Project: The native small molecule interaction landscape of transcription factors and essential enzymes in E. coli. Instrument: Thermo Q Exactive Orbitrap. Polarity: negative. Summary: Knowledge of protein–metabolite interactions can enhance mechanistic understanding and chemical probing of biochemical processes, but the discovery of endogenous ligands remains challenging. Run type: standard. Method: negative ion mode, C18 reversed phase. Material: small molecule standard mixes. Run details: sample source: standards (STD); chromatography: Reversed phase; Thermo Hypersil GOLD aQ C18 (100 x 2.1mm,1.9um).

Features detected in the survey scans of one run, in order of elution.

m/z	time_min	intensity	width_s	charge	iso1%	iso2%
201.958	0.37	3.2e5	4	-	-	-
162.841	0.37	2.1e5	4	-	-	-
165.836	0.39	4.3e5	5	-	-	-
163.839	0.39	4.0e5	5	-	-	-
266.890	0.39	1.9e5	5	-	-	-
247.964	0.39	1.5e5	4	-	-	-
167.833	0.39	1.4e5	4	-	-	-
225.981	0.41	3.5e6	7	1	8	4
211.987	0.41	1.0e6	5	1	7	-
243.992	0.41	4.8e5	6	1	9	-
164.926	0.41	4.0e5	7	-	-	-
183.992	0.41	2.9e5	6	-	-	-
197.986	0.41	2.5e5	7	-	-	-
341.030	0.41	1.6e5	4	-	-	-
227.996	0.41	1.4e5	8	-	-	-
166.923	0.41	1.4e5	7	-	-	-
257.993	0.43	1.5e6	5	1	7	-
387.951	0.43	1.4e6	5	1	10	-
341.945	0.43	7.9e5	5	1	8	-
325.968	0.43	6.0e5	4	1	15	15
278.907	0.43	6.0e5	5	-	-	-
471.903	0.43	5.6e5	5	-	-	-
294.885	0.43	5.3e5	8	-	-	-
262.930	0.43	3.7e5	5	1	27	56
371.973	0.43	3.3e5	5	-	-	-
280.904	0.43	2.9e5	5	-	-	-
455.925	0.43	2.7e5	5	-	-	-
517.908	0.43	2.7e5	5	-	-	-
362.904	0.43	1.8e5	7	-	-	-
242.015	0.43	1.7e5	5	-	-	-
424.842	0.43	1.5e5	30	-	-	-
296.881	0.43	1.4e5	30	-	-	-
260.941	0.44	1.1e6	31	1	14	30
232.946	0.44	1.8e5	39	-	-	-
178.976	0.44	1.7e5	7	-	-	-
241.976	0.44	1.3e5	6	-	-	-
650.795	0.44	1.2e5	25	-	-	-
297.878	0.44	1.2e5	3	-	-	-
272.958	0.46	2.3e6	21	1	26	28
390.899	0.46	1.0e6	30	1	18	38
244.963	0.46	3.0e5	22	1	27	32
206.972	0.46	1.8e5	7	-	-	-
633.822	0.46	1.2e5	6	-	-	-
256.059	0.48	4.3e6	4	-	-	-
266.088	0.48	2.5e6	5	-	-	-
158.977	0.48	2.4e6	22	1	2	2
151.060	0.48	1.5e6	4	-	-	-
258.056	0.48	1.3e6	3	-	-	-
384.951	0.48	6.6e5	4	-	-	-
402.881	0.48	5.8e5	5	-	-	-
254.993	0.48	5.5e5	3	-	-	-
272.924	0.48	4.7e5	5	-	-	-
494.928	0.48	4.2e5	4	-	-	-
159.978	0.48	3.2e5	22	1	18	-
681.908	0.48	3.1e5	3	-	-	-
386.904	0.48	2.6e5	4	-	-	-
364.971	0.48	1.8e5	3	-	-	-
500.849	0.48	1.6e5	6	-	-	-
374.921	0.48	1.4e5	21	-	-	-
388.883	0.48	1.3e5	23	-	-	-
376.866	0.48	1.2e5	7	-	-	-
220.082	0.49	1.6e6	4	-	-	-
216.098	0.49	8.1e5	4	-	-	-
346.056	0.49	3.4e5	4	-	-	-
256.946	0.49	2.8e5	4	-	-	-
476.014	0.49	2.5e5	4	-	-	-
532.839	0.49	2.1e5	5	-	-	-
941.823	0.49	2.0e5	4	-	-	-
300.051	0.49	1.4e5	4	-	-	-
236.004	0.51	3.8e5	6	-	-	-
381.940	0.52	3.6e6	6	1	11	-
251.982	0.52	2.9e6	6	1	9	-
365.962	0.52	1.5e6	6	1	22	15
511.897	0.52	1.1e6	6	1	13	-
495.920	0.52	5.5e5	6	1	23	17
349.985	0.52	3.5e5	6	1	30	-
353.945	0.52	3.4e5	6	-	-	-
641.855	0.52	3.4e5	5	-	-	-
223.987	0.52	2.3e5	6	-	-	-
385.933	0.52	1.9e5	4	-	-	-
483.903	0.52	1.8e5	5	-	-	-
771.814	0.52	1.4e5	5	-	-	-
625.878	0.52	1.3e5	5	-	-	-
267.109	0.54	5.4e6	4	1	12	-
402.916	0.54	1.1e6	20	1	32	-
397.067	0.54	9.6e5	4	1	14	-
527.024	0.54	7.9e5	4	1	17	-
678.809	0.54	5.8e5	16	1	35	-
351.062	0.54	4.5e5	4	-	-	-
481.019	0.54	4.2e5	4	-	-	-
656.983	0.54	3.2e5	4	-	-	-
511.047	0.54	2.2e5	4	-	-	-
305.055	0.54	2.0e5	6	-	-	-
610.977	0.54	1.6e5	4	-	-	-
786.940	0.54	1.4e5	4	-	-	-
504.879	0.54	1.3e5	16	1	47	-
465.041	0.54	1.3e5	4	-	-	-
650.817	0.56	2.9e5	15	-	-	-
548.851	0.57	1.8e6	17	1	23	17
538.829	0.57	7.8e5	25	1	11	-
520.856	0.57	7.4e5	18	1	25	51
447.844	0.57	5.9e5	16	1	27	16
668.790	0.57	4.7e5	22	1	15	-
686.797	0.57	4.0e5	12	1	32	32
518.841	0.57	3.8e5	27	-	-	-
568.822	0.57	3.5e5	17	-	-	-
292.929	0.57	3.1e5	23	1	16	19
652.813	0.57	1.9e5	18	-	-	-
908.714	0.57	1.8e5	14	1	47	-
578.844	0.57	1.6e5	18	-	-	-
410.869	0.57	1.6e5	30	-	-	-
715.748	0.57	1.4e5	10	-	-	-
622.320	0.57	1.4e5	12	2	56	-
736.771	0.57	1.3e5	12	1	55	62
504.835	0.57	1.3e5	13	2	57	-
552.846	0.57	1.3e5	13	-	-	-
304.913	0.59	4.4e7	24	1	6	2
434.871	0.59	1.8e7	21	1	8	2
288.936	0.59	1.3e7	22	1	15	16
418.894	0.59	7.3e6	21	1	19	15
564.829	0.59	5.4e6	19	1	10	4
308.906	0.59	2.0e6	24	-	-	-
694.787	0.59	2.0e6	15	1	15	11
438.864	0.59	1.3e6	21	1	6	7
824.745	0.59	1.3e6	13	1	18	11
648.799	0.59	9.6e5	24	1	30	-
455.833	0.59	7.8e5	17	1	16	19
636.781	0.59	6.8e5	26	1	22	29
808.767	0.59	5.5e5	15	1	32	24
520.812	0.59	4.9e5	14	-	-	-
160.975	0.59	4.6e5	31	-	-	-
512.823	0.59	4.5e5	12	2	36	-
629.807	0.59	4.4e5	12	1	20	28
778.756	0.59	3.8e5	22	1	28	-
532.873	0.59	3.6e5	16	1	30	34
954.703	0.59	2.9e5	12	-	-	-
549.823	0.59	2.9e5	15	1	14	-
751.777	0.59	2.7e5	11	2	55	-
169.437	0.59	2.5e5	25	-	-	-
452.844	0.59	2.5e5	18	-	-	-
585.790	0.59	2.1e5	12	-	-	-
938.726	0.59	2.1e5	14	1	31	33
816.757	0.59	1.9e5	11	-	-	-
698.781	0.59	1.9e5	15	-	-	-
312.904	0.59	1.9e5	24	-	-	-
322.886	0.59	1.8e5	24	-	-	-
743.787	0.59	1.8e5	10	2	55	-
614.802	0.59	1.6e5	14	1	37	49
679.781	0.59	1.6e5	10	-	-	-
570.785	0.59	1.6e5	16	-	-	-
680.810	0.59	1.5e5	14	-	-	-
687.299	0.59	1.4e5	10	2	90	-
881.736	0.59	1.3e5	13	2	56	-
437.866	0.59	1.3e5	22	-	-	-
422.886	0.60	3.4e5	24	1	20	-
924.691	0.60	3.3e5	16	1	22	21
412.934	0.60	3.1e5	16	-	-	-
404.913	0.60	3.1e5	21	1	19	-
188.971	0.60	2.7e5	29	-	-	-
620.804	0.60	2.6e5	25	-	-	-
242.077	0.60	2.6e5	4	-	-	-
577.802	0.60	2.2e5	11	2	37	-
439.852	0.60	2.0e5	26	2	69	-
407.880	0.60	1.8e5	31	-	-	-
828.736	0.60	1.6e5	12	-	-	-
766.740	0.60	1.5e5	22	-	-	-
772.739	0.60	1.5e5	11	-	-	-
526.829	0.60	1.5e5	24	-	-	-
554.805	0.60	1.4e5	27	2	38	-
536.834	0.62	7.6e5	22	1	11	-
448.887	0.62	4.4e5	19	-	-	-
282.977	0.62	3.2e5	17	-	-	-
552.828	0.62	3.1e5	29	1	34	22
432.909	0.62	1.6e5	16	-	-	-
666.793	0.62	1.4e5	15	-	-	-
798.747	0.62	1.4e5	17	-	-	-
744.760	0.62	1.3e5	13	-	-	-
174.955	0.64	2.3e7	29	1	4	1
227.066	0.64	5.1e6	5	1	10	-
273.072	0.64	2.6e6	5	1	10	-
534.818	0.64	1.1e6	27	1	13	-
568.805	0.64	7.9e5	27	1	20	-
178.948	0.64	5.3e5	30	-	-	-
352.856	0.64	3.8e5	25	-	-	-
167.034	0.64	2.8e5	14	-	-	-
621.821	0.64	2.5e5	16	-	-	-
263.044	0.64	2.4e5	4	-	-	-
302.952	0.64	1.8e5	17	-	-	-
448.345	0.64	1.8e5	15	-	-	-
498.826	0.64	1.7e5	14	-	-	-
184.060	0.64	1.4e5	4	-	-	-
622.799	0.64	1.3e5	24	-	-	-
399.859	0.64	1.2e5	16	-	-	-
406.876	0.65	2.4e6	31	-	-	-
664.776	0.65	1.3e6	22	1	14	-
354.896	0.65	8.4e5	30	1	6	-
318.929	0.65	7.7e5	22	-	-	-
338.918	0.65	7.3e5	30	1	22	17
794.734	0.65	6.2e5	17	1	15	16
484.854	0.65	5.7e5	30	-	-	-
422.871	0.65	4.9e5	31	1	20	18
652.758	0.65	4.6e5	23	1	17	-
291.906	0.65	4.6e5	21	-	-	-
323.884	0.65	3.3e5	21	-	-	-
348.878	0.65	3.0e5	17	-	-	-
421.864	0.65	2.4e5	16	-	-	-
759.765	0.65	2.3e5	12	-	-	-
320.886	0.65	2.3e5	18	-	-	-
506.822	0.65	2.2e5	14	-	-	-
482.814	0.65	2.2e5	21	-	-	-
436.865	0.65	2.2e5	21	-	-	-
310.924	0.65	2.0e5	36	-	-	-
308.891	0.65	1.9e5	28	-	-	-
627.776	0.65	1.7e5	12	2	42	-
450.843	0.65	1.7e5	19	-	-	-
161.947	0.65	1.5e5	26	-	-	-
612.771	0.65	1.5e5	16	1	49	33
650.769	0.65	1.4e5	12	-	-	-
222.898	0.65	1.4e5	29	-	-	-
642.782	0.65	1.4e5	14	1	57	-
364.864	0.65	1.2e5	24	-	-	-
510.902	0.65	1.2e5	12	-	-	-
390.853	0.65	1.2e5	24	-	-	-
309.910	0.65	1.2e5	24	-	-	-
438.848	0.67	1.4e6	32	-	-	-
408.872	0.67	9.1e5	32	-	-	-
404.861	0.67	4.0e5	31	-	-	-
153.018	0.67	2.3e5	18	-	-	-
380.945	0.67	2.3e5	15	-	-	-
453.842	0.67	2.2e5	21	-	-	-
250.987	0.67	2.0e5	16	-	-	-
456.334	0.67	1.6e5	16	-	-	-
562.797	0.67	1.5e5	13	-	-	-
635.764	0.67	1.5e5	16	-	-	-
282.084	0.68	7.9e6	5	1	10	-
412.042	0.68	6.8e5	5	1	14	-
541.999	0.68	4.9e5	5	1	15	-
671.958	0.68	4.1e5	5	-	-	-
801.915	0.68	2.3e5	4	-	-	-
280.911	0.68	2.2e5	35	-	-	-
277.922	0.68	2.2e5	35	-	-	-
625.951	0.68	1.4e5	3	-	-	-
366.036	0.68	1.3e5	4	-	-	-
495.994	0.68	1.2e5	4	-	-	-
237.087	0.70	4.7e5	7	1	12	-
367.045	0.70	2.3e5	7	-	-	-
366.906	0.72	3.3e5	9	-	-	-
254.993	0.72	3.2e5	5	-	-	-
384.951	0.72	3.2e5	4	-	-	-
236.948	0.72	1.6e5	10	-	-	-
468.903	0.72	1.5e5	5	-	-	-
502.859	0.73	1.0e6	10	1	10	-
632.819	0.73	5.1e5	25	-	-	-
486.881	0.73	3.1e5	8	1	22	15
602.806	0.73	2.4e5	11	-	-	-
506.836	0.73	1.6e5	10	-	-	-
762.776	0.73	1.6e5	19	-	-	-
356.923	0.73	1.5e5	7	-	-	-
616.839	0.73	1.5e5	9	-	-	-
732.764	0.73	1.4e5	10	-	-	-
586.829	0.73	1.3e5	10	-	-	-
606.816	0.73	1.2e5	21	-	-	-
276.919	0.75	4.8e6	35	-	-	-
372.901	0.75	5.1e5	10	-	-	-
242.943	0.75	2.7e5	12	-	-	-
472.848	0.75	1.7e5	14	-	-	-
474.864	0.75	1.7e5	11	-	-	-
513.924	0.75	1.6e5	5	-	-	-
489.827	0.75	1.4e5	12	-	-	-
540.810	0.75	1.4e5	23	-	-	-
313.856	0.75	1.3e5	17	-	-	-
226.965	0.75	1.2e5	7	-	-	-
278.914	0.76	9.1e5	36	-	-	-
510.835	0.76	1.6e5	35	-	-	-
383.967	0.76	1.5e5	5	-	-	-
256.093	0.78	8.6e5	5	-	-	-
257.077	0.80	6.8e6	5	1	11	1
303.083	0.80	1.2e6	5	1	11	-
387.035	0.80	3.1e5	5	1	15	-
470.987	0.80	2.6e5	5	-	-	-
516.993	0.80	2.5e5	5	-	-	-
600.945	0.80	2.3e5	5	-	-	-
293.054	0.81	6.7e5	6	1	9	30
252.110	0.83	3.3e6	5	1	11	-
382.068	0.83	4.5e5	5	-	-	-
512.025	0.83	2.4e5	5	-	-	-
522.800	0.83	1.9e5	27	-	-	-
516.825	0.85	1.8e5	27	-	-	-
451.982	0.85	1.2e5	16	-	-	-
326.901	0.88	1.6e5	33	-	-	-
378.882	0.90	2.9e5	30	-	-	-
470.820	0.90	1.2e5	17	-	-	-
311.008	0.91	1.6e5	16	-	-	-
181.050	0.95	4.8e5	19	1	11	-
322.024	0.95	2.7e5	24	-	-	-
380.877	0.95	2.6e5	30	-	-	-
250.919	0.95	2.6e5	25	-	-	-
410.854	0.97	2.0e5	17	-	-	-
294.030	1.02	7.1e5	5	1	12	-
423.987	1.02	1.9e5	5	1	12	-
395.992	1.02	1.6e5	5	1	14	15
164.071	1.04	1.3e6	7	1	10	-
266.035	1.04	1.3e5	5	-	-	-
276.019	1.11	1.6e5	19	1	12	-
192.066	1.13	1.1e6	17	1	11	-
284.089	1.19	2.2e6	6	1	12	1
414.047	1.19	2.0e5	7	1	13	3
320.065	1.19	1.2e5	6	1	11	32
187.108	1.24	1.2e6	7	1	8	1
271.061	1.24	1.9e5	7	1	11	-
317.067	1.24	1.7e5	8	1	11	-
168.066	2.00	7.7e5	34	1	9	-
231.077	2.11	1.8e5	6	1	13	-
165.055	2.15	1.7e6	11	1	10	1
249.008	2.15	2.1e5	10	1	10	-
295.014	2.15	1.7e5	9	1	13	-
218.082	2.32	2.1e5	9	1	13	-
285.080	2.35	1.2e5	59	-	-	-
255.089	2.52	3.6e6	6	1	15	-
375.131	2.52	2.5e6	6	1	18	2
411.108	2.52	2.1e6	4	1	18	29
421.137	2.52	5.1e5	6	1	18	-
459.084	2.52	2.8e5	6	1	23	-
413.078	2.52	1.5e5	6	1	17	-
247.109	2.59	1.2e5	6	-	-	-
301.035	2.65	1.2e5	29	1	15	-
163.076	2.74	7.2e5	5	1	9	-
160.040	2.76	4.0e6	7	1	10	-
220.929	2.76	7.2e5	113	-	-	-
289.998	2.76	3.5e5	7	1	12	-
196.943	2.76	3.3e5	160	-	-	-
299.096	2.76	3.0e5	39	-	-	-
232.946	2.76	2.2e5	127	-	-	-
192.934	2.76	2.1e5	89	-	-	-
391.962	2.76	1.7e5	7	-	-	-
262.003	2.76	1.7e5	7	-	-	-
363.967	2.76	1.4e5	7	1	13	-
216.066	2.81	4.0e5	9	1	13	-
234.077	2.81	2.3e5	6	1	14	-
231.113	2.87	1.7e7	5	1	14	1
216.090	2.87	4.0e6	5	1	14	-
379.130	2.87	2.6e5	5	1	17	-
332.982	2.87	1.7e5	5	-	-	-
203.023	2.87	1.4e5	5	-	-	-
304.987	2.87	1.3e5	5	-	-	-
333.062	2.90	1.3e6	19	1	17	3
315.051	2.90	6.0e5	34	1	17	-
218.082	2.94	6.9e5	6	1	13	-
302.034	2.94	1.9e5	6	-	-	-
335.998	2.99	3.5e5	22	-	-	-
165.985	3.01	1.5e5	23	-	-	-
354.864	3.01	1.3e5	113	-	-	-
212.999	3.02	1.1e6	32	-	-	-
280.974	3.02	2.3e5	30	-	-	-
155.073	3.02	1.7e5	6	-	-	-
170.060	3.02	1.4e5	6	-	-	-
265.109	3.08	1.1e6	4	1	16	-
268.957	3.08	2.1e5	32	-	-	-
282.972	3.08	1.7e5	30	-	-	-
334.995	3.09	5.2e6	23	-	-	-
398.914	3.09	2.3e5	30	-	-	-
166.993	3.11	1.2e7	29	1	3	-
313.112	3.11	3.3e5	38	1	18	-
370.920	3.11	1.7e5	29	-	-	-
296.951	3.13	6.2e5	29	-	-	-
426.909	3.13	1.9e5	30	-	-	-
188.071	3.15	1.9e6	8	1	11	-
272.024	3.15	3.9e5	7	1	16	-
318.029	3.15	2.4e5	8	1	13	-
171.102	3.20	2.5e5	31	1	10	-
347.077	3.23	1.7e6	15	1	19	3
158.064	3.23	4.2e5	5	-	-	-
206.949	3.23	2.7e5	93	-	-	-
334.910	3.23	2.0e5	113	-	-	-
327.164	3.27	3.8e5	8	1	18	-
376.867	3.27	2.9e5	107	-	-	-
324.888	3.34	1.2e5	120	-	-	-
221.081	3.39	2.1e5	12	1	15	-
327.127	3.43	1.3e5	40	-	-	-
202.087	3.44	1.5e7	6	1	13	1
286.040	3.44	2.6e6	7	1	14	-
332.045	3.44	1.0e6	6	1	15	-
415.998	3.44	6.4e5	6	1	15	-
388.003	3.44	4.3e5	7	1	17	8
258.045	3.44	3.5e5	7	1	14	46
462.003	3.44	3.3e5	7	1	18	-
272.060	3.44	3.0e5	6	1	15	-
158.096	3.44	2.1e5	6	-	-	-
316.068	3.44	2.0e5	7	1	22	-
360.008	3.44	1.9e5	7	-	-	-
270.062	3.44	1.7e5	7	1	22	-
370.088	3.44	1.4e5	7	-	-	-
517.960	3.44	1.4e5	6	-	-	-
325.144	3.44	1.3e5	4	-	-	-
184.076	3.44	1.2e5	5	-	-	-
341.179	3.46	3.7e5	9	1	22	11
369.980	3.53	1.3e6	14	1	8	4
350.887	3.53	4.2e5	92	1	6	-
322.892	3.53	3.5e5	97	-	-	-
382.859	3.53	2.1e5	114	-	-	-
